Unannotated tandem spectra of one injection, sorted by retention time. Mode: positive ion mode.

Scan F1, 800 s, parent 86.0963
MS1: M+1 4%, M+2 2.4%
69.070[5] 86.096[100]

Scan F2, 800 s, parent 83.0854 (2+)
55.055[100] 83.086[9]

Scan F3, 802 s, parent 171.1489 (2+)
55.055[3] 58.065[19] 72.044[35] 81.070[3] 83.085[11]
89.071[56] 96.081[3] 98.096[3] 111.092[3] 112.095[7]
147.945[2] 154.123[7] 171.149[100]

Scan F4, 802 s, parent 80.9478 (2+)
50.399[1] 53.039[11] 53.558[2] 54.034[2] 63.392[2]
70.317[2] 71.297[2] 79.054[35] 80.948[100] 96.412[2]

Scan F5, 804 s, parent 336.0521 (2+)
58.561[18] 65.659[19] 71.037[100] 91.757[19] 96.758[21]
104.053[36] 113.449[22] 120.081[26] 128.498[26] 137.927[26]
167.874[27] 177.043[30] 188.071[47] 322.373[24]

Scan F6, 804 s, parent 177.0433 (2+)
59.049[8] 90.017[6] 91.622[6] 94.065[10] 95.086[6]
107.086[7] 116.972[7] 131.086[7] 135.926[57] 149.023[8]
153.937[88] 159.080[8] 160.076[100] 171.948[18]

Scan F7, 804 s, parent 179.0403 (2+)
58.065[41] 72.081[24] 92.026[43] 95.086[15] 100.112[16]
109.101[22] 119.086[23] 137.046[93] 137.923[45] 138.043[43]
138.049[100] 155.933[61] 161.096[20] 164.040[16]

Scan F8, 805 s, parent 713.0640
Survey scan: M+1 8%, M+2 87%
71.037[20] 73.034[5] 88.064[10] 177.043[99] 179.041[100]
181.038[23] 283.049[9] 285.046[17] 287.043[12] 338.050[8]

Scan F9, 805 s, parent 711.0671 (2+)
71.037[15] 88.064[9] 177.044[100] 179.041[64] 181.038[6]
264.269[5] 283.049[11] 285.047[18] 338.049[5]

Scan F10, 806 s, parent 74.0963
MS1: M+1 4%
74.060[2] 74.096[100]

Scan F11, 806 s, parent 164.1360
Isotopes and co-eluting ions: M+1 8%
57.070[9] 58.073[8] 72.937[19] 89.060[5] 90.063[7]
90.948[7] 113.964[100] 131.974[21]

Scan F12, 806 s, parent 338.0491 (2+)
71.037[100] 73.034[19] 91.621[25] 126.805[24] 166.763[19]
183.085[23] 220.592[20] 247.200[19] 256.263[21] 265.273[21]
305.083[21] 353.699[24] 357.151[22] 359.194[24]

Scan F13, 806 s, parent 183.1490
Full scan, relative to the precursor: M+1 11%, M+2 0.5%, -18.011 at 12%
138.128[100] 183.149[14]

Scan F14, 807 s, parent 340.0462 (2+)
59.061[20] 62.499[19] 71.037[100] 73.034[81] 91.623[23]
143.785[18] 191.654[18] 197.465[19] 267.980[20] 271.067[19]
286.596[20] 310.403[20] 325.602[21] 334.965[21]

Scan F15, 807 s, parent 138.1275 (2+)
56.050[4] 70.065[3] 95.043[4] 96.081[3] 107.085[4]
109.101[4] 111.038[6] 120.039[5] 138.128[100]

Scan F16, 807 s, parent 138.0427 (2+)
56.050[3] 70.065[3] 95.043[3] 107.085[4] 109.101[4]
111.038[5] 120.039[4] 138.043[100]

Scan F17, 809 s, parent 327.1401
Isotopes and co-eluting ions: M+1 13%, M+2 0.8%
59.061[100] 137.046[5]

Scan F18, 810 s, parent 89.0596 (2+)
67.029[3] 72.044[6] 72.081[4] 72.937[4] 77.999[5]
87.004[17] 89.060[100] 90.948[4] 91.622[4] 91.807[3]
97.257[3]

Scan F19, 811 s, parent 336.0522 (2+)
71.037[100] 82.945[26] 86.096[27] 91.621[41] 104.053[59]
106.928[26] 109.484[24] 120.081[63] 122.410[28] 144.857[27]
188.071[56] 197.645[29] 221.037[24] 289.907[30]

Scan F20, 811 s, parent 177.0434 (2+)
59.049[11] 94.065[24] 94.901[9] 116.972[7] 121.102[6]
131.085[9] 135.927[58] 149.023[11] 149.096[6] 153.937[100]
159.117[8] 160.076[33] 171.948[8] 195.594[5]

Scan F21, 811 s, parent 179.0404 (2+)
58.065[23] 72.081[27] 86.096[8] 92.026[21] 119.086[10]
121.065[10] 133.101[8] 137.046[48] 137.923[25] 138.043[19]
138.049[100] 155.933[42] 161.096[11] 164.040[8]

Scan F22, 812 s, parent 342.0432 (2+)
74.096[100] 137.046[27]

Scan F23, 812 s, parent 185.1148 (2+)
58.065[28] 112.076[100] 123.117[71] 168.138[26]

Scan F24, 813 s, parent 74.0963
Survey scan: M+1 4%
74.060[1] 74.096[100]

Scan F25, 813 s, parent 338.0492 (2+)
58.749[10] 60.158[11] 60.184[11] 70.206[12] 71.037[100]
76.981[11] 78.007[11] 91.621[23] 91.623[45] 154.087[21]
177.044[13] 183.085[20] 196.864[13] 235.710[16]

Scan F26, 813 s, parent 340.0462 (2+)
59.061[5] 71.037[31] 72.081[100] 73.034[9] 73.059[5]
78.012[5] 81.466[5] 92.020[5] 111.190[5] 137.046[52]
171.240[6] 204.341[6] 232.954[6] 266.724[7]

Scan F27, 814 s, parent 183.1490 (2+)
72.081[5] 125.107[5] 138.128[100] 183.149[30]

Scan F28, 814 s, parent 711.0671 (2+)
71.037[17] 88.064[7] 126.055[4] 177.044[100] 179.041[63]
181.038[7] 264.268[21] 283.050[12] 285.047[18] 287.044[4]
338.050[5]

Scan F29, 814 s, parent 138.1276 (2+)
95.043[12] 96.044[16] 111.038[19] 120.039[15] 138.128[100]

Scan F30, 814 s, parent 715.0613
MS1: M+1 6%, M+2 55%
71.037[10] 73.034[7] 88.064[9] 177.044[64] 179.041[100]
181.038[40] 285.047[14] 287.043[16] 340.046[7]

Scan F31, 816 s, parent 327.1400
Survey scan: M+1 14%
59.061[100]

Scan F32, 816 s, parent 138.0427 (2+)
95.043[3] 96.044[4] 111.038[5] 120.039[4] 138.043[100]

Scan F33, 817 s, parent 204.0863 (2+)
60.045[23] 73.065[30] 84.044[53] 96.044[30] 97.028[12]
98.060[29] 108.044[5] 109.028[5] 126.055[100] 127.039[8]
138.055[67] 144.066[92] 168.066[7] 186.076[9]

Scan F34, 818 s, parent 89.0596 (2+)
52.419[2] 52.448[3] 56.933[3] 63.617[3] 71.068[3]
72.044[4] 87.004[13] 89.060[100] 91.621[10] 91.624[6]
99.927[3] 103.256[3] 107.313[3] 108.958[4]

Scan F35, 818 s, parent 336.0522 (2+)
71.037[23] 86.096[19] 104.053[15] 120.081[23] 130.065[22]
132.081[23] 144.081[18] 159.092[100] 170.060[61] 264.562[4]
347.080[5]

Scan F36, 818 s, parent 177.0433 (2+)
87.892[5] 92.956[5] 94.899[5] 94.901[5] 118.967[7]
121.101[7] 131.086[9] 135.926[68] 149.023[6] 149.734[4]
153.937[100] 159.081[10] 159.947[5] 171.948[9]

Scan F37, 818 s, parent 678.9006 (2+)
121.028[11] 126.055[29] 138.055[21] 144.066[23] 167.034[8]
168.066[7] 186.076[21] 197.044[7] 204.087[14] 252.268[11]
264.268[100] 265.272[8] 274.092[9] 282.279[12]

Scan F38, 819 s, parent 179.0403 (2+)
67.054[6] 91.621[10] 119.086[9] 121.101[7] 133.101[8]
137.046[45] 137.096[6] 137.923[30] 138.043[15] 138.049[100]
151.039[9] 155.934[45] 161.133[8] 164.040[6]

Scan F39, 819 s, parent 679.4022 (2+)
121.028[12] 126.055[35] 138.055[23] 144.066[27] 167.034[9]
168.066[8] 186.076[20] 197.044[7] 204.087[15] 252.268[10]
264.268[100] 265.272[28] 274.092[9] 282.279[12]

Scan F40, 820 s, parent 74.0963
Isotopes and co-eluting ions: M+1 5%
57.045[1] 74.096[100]

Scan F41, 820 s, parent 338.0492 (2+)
63.148[12] 71.037[100] 73.034[23] 91.621[22] 91.623[29]
118.174[12] 133.869[13] 135.111[12] 154.086[19] 178.932[14]
182.081[16] 183.085[49] 240.932[14] 256.263[26]

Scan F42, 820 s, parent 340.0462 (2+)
59.061[100] 66.484[16] 71.037[68] 72.081[40] 73.034[41]
85.797[16] 137.046[18] 172.791[19] 190.985[18] 248.068[19]
262.387[19] 271.261[18] 282.120[20] 282.345[17]

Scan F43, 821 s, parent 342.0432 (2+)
70.065[6] 74.096[100] 137.046[27]

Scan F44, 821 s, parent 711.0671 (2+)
71.037[15] 88.064[8] 177.044[100] 179.041[57] 181.038[5]
264.268[7] 283.049[9] 285.047[17] 338.049[7]

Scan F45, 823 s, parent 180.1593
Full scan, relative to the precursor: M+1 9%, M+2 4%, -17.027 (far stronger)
53.024[31] 54.913[36] 70.065[38] 101.960[37] 111.092[55]
137.107[100] 152.118[65] 153.101[40]

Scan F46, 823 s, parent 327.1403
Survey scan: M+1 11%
59.061[100] 137.046[4]

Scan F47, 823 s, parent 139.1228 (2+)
68.050[10] 68.997[12] 70.065[3] 72.081[4] 80.948[3]
93.070[2] 96.081[2] 97.065[2] 97.076[7] 98.096[14]
111.008[8] 111.092[8] 122.096[1] 139.123[100]

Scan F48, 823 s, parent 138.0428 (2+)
69.034[7] 82.065[3] 91.623[4] 95.043[3] 96.044[24]
97.028[2] 110.060[3] 111.038[3] 120.039[4] 138.043[100]

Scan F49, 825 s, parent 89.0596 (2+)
65.314[2] 68.222[3] 72.044[5] 72.937[4] 76.133[2]
85.865[2] 87.004[17] 89.060[100] 90.948[7] 91.060[2]
91.620[2] 91.623[13] 96.009[3] 108.958[4]

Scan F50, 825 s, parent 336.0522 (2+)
71.037[64] 86.097[27] 98.300[15] 103.633[16] 120.081[71]
130.065[20] 144.081[18] 153.023[16] 159.092[100] 170.060[25]
177.845[16] 224.796[15] 269.684[19] 285.222[17]

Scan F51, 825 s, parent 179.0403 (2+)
65.882[15] 91.621[15] 93.700[15] 95.086[19] 119.086[23]
123.117[20] 137.096[30] 137.923[35] 151.039[16] 155.934[100]
160.693[16] 161.097[22] 164.041[34] 183.702[15]

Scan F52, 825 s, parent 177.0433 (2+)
59.049[8] 84.221[4] 94.899[6] 105.070[4] 116.972[9]
118.967[7] 131.086[5] 135.926[70] 149.023[8] 153.937[100]
159.081[9] 159.117[6] 165.185[5] 171.947[7]

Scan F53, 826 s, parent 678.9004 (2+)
121.028[10] 126.055[30] 138.055[21] 144.066[24] 167.034[8]
168.066[7] 186.076[19] 197.044[7] 204.087[12] 252.268[11]
264.268[100] 265.272[7] 274.092[9] 282.279[12]

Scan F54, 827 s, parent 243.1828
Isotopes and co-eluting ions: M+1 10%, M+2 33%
104.107[100]

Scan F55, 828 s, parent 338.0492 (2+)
71.037[100] 73.034[27] 91.622[65] 96.048[14] 105.008[13]
116.789[15] 121.776[13] 136.402[14] 183.085[14] 227.028[16]
252.513[14] 254.439[16] 303.192[15] 303.524[17]

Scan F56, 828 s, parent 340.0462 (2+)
54.734[16] 62.492[19] 63.705[16] 69.030[17] 71.037[81]
73.034[100] 82.050[17] 99.475[16] 103.274[17] 115.043[19]
141.845[18] 142.200[18] 164.837[18]

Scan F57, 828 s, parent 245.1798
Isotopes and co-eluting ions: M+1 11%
104.107[100]

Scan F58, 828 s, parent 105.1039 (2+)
58.065[6] 59.069[10] 60.081[69] 61.084[100]

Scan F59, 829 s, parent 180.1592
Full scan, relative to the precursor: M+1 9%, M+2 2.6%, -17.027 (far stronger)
70.065[61] 95.941[55] 125.108[64] 137.107[100] 152.118[78]
156.979[53]

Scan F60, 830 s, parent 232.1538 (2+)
60.081[10] 85.028[100] 173.081[12] 232.154[13]

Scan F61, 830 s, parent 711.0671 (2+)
71.037[12] 88.064[6] 177.044[100] 179.041[59] 181.038[7]
283.050[9] 285.046[13] 338.050[7]

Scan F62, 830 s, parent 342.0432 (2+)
57.167[39] 70.065[39] 70.215[46] 71.037[48] 73.034[100]
91.622[72] 101.535[39] 108.498[43] 123.332[40] 144.602[44]
148.710[41] 275.934[46] 297.259[45] 331.833[47]

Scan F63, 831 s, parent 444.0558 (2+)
71.037[36] 88.064[11] 177.044[100] 179.041[58]

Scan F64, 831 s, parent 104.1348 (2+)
58.065[10] 60.081[100]

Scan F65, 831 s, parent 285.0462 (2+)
57.070[31] 67.054[27] 69.070[48] 71.037[31] 71.086[29]
81.070[100] 83.086[27] 95.085[100] 109.101[81] 121.101[34]
123.117[28] 127.112[39] 225.221[34] 267.211[40]

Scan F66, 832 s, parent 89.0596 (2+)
51.651[2] 63.690[2] 72.044[11] 72.937[5] 74.024[3]
74.997[4] 81.962[2] 87.004[32] 89.060[100] 90.948[6]
96.009[4] 106.209[2] 108.958[5]

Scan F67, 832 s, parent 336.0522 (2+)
68.335[16] 71.037[70] 86.096[72] 112.467[17] 120.081[100]
148.900[16] 161.262[19] 177.044[24] 185.405[18] 186.341[16]
212.507[16] 230.694[17] 242.346[16] 262.702[16]

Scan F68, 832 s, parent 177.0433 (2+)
94.899[16] 107.085[4] 118.967[9] 135.927[55] 149.023[13]
153.937[100] 154.710[4] 159.080[6] 159.117[6] 171.947[6]

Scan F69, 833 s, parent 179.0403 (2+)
59.049[23] 81.070[17] 95.086[11] 96.896[12] 123.117[14]
123.479[11] 125.648[11] 128.491[10] 133.101[21] 137.923[64]
155.933[100] 161.096[13] 163.759[12] 164.040[16]

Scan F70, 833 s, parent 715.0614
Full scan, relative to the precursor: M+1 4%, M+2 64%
71.037[16] 73.034[5] 88.064[6] 90.061[6] 177.044[65]
179.041[100] 181.038[35] 285.046[12] 287.044[15] 338.050[5]
340.047[6]

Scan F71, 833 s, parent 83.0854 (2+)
55.055[100] 83.086[9]

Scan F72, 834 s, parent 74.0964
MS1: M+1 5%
74.060[3] 74.096[100]

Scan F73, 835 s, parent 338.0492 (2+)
71.037[100] 73.034[17] 74.605[11] 75.536[10] 91.623[18]
136.598[10] 146.017[10] 156.403[9] 162.449[11] 177.044[19]
179.041[15] 223.935[12] 259.014[12] 332.585[10]

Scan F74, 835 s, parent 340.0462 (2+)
71.037[100] 73.034[26] 74.377[11] 74.942[9] 80.409[10]
88.940[11] 91.623[54] 117.607[10] 146.809[10] 171.216[11]
176.204[10] 247.375[11] 280.997[14] 335.549[13]

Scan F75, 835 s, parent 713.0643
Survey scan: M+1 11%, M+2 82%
71.037[17] 73.034[4] 88.064[10] 177.044[100] 179.041[98]
181.038[25] 283.049[7] 285.047[16] 287.043[13] 338.050[7]
340.047[4]

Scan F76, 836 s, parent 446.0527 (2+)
71.037[36] 73.034[14] 88.064[12] 91.057[4] 177.044[81]
179.041[100] 181.038[24]

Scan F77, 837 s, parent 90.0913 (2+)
70.065[6] 72.081[100] 90.091[62]

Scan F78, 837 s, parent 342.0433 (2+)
63.750[51] 73.034[100] 86.097[50] 91.623[50] 92.602[50]
95.965[49] 120.838[49] 137.548[51] 174.385[48] 197.091[55]
216.470[48] 238.254[54] 294.359[48] 316.608[58]

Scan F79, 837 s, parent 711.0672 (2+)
71.037[13] 88.064[7] 177.044[100] 179.041[69] 181.038[6]
283.050[12] 285.046[15] 336.052[4] 338.049[4]

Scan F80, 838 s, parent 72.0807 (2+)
55.055[4] 56.050[2] 57.058[4] 70.065[7] 72.081[100]

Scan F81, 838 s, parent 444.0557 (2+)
71.037[29] 88.064[7] 177.044[100] 179.041[54]

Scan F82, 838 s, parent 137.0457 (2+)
81.070[1] 95.085[1] 109.076[10] 110.035[2] 119.035[1]
137.046[100]

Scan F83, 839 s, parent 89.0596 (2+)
60.307[2] 61.976[3] 65.125[3] 68.255[3] 72.044[23]
72.937[4] 73.503[3] 74.998[5] 86.506[5] 87.004[16]
89.060[100] 90.948[4] 107.839[2] 108.958[4]

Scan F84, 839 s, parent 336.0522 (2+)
71.037[52] 86.096[100] 120.081[100] 136.076[15] 140.792[10]
166.550[9] 171.790[9] 177.044[18] 184.427[9] 196.946[10]
229.602[9] 239.660[11] 251.460[9] 304.631[9]

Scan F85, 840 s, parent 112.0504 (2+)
69.045[3] 94.040[1] 95.024[8] 112.051[100]

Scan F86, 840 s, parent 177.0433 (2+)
59.049[5] 94.899[5] 121.101[5] 135.926[58] 149.024[4]
153.937[100] 159.117[9] 171.948[13]

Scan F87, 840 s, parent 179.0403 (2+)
59.049[13] 91.621[69] 91.624[20] 95.085[11] 96.896[15]
119.086[15] 133.102[11] 137.096[14] 137.923[68] 151.098[12]
151.112[11] 155.933[100] 161.096[17] 164.040[12]

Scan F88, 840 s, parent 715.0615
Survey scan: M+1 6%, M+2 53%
71.037[13] 73.034[5] 88.064[6] 177.043[57] 179.041[100]
181.038[32] 285.047[19] 287.044[14] 340.047[6]

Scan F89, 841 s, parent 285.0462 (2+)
55.055[21] 57.070[37] 69.070[56] 71.037[21] 74.931[59]
81.070[74] 83.086[54] 95.085[100] 109.101[85] 123.117[26]
137.132[19] 225.222[22] 240.096[19] 267.210[32]

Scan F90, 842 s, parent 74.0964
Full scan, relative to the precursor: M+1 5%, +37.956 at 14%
74.060[1] 74.096[100]

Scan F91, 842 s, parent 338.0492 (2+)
71.037[100] 73.034[20] 83.670[12] 117.539[11] 149.925[11]
179.041[11] 180.233[11] 182.081[21] 183.085[41] 235.953[16]
244.694[11] 256.572[11] 269.116[12] 300.350[11]

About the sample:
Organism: Mus musculus
MS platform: Thermo Exactive Plus Orbitrap
Time: 9 h
Method: HILIC, positive mode
Treatment: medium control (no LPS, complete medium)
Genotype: wild type
Material: bone marrow-derived macrophages
This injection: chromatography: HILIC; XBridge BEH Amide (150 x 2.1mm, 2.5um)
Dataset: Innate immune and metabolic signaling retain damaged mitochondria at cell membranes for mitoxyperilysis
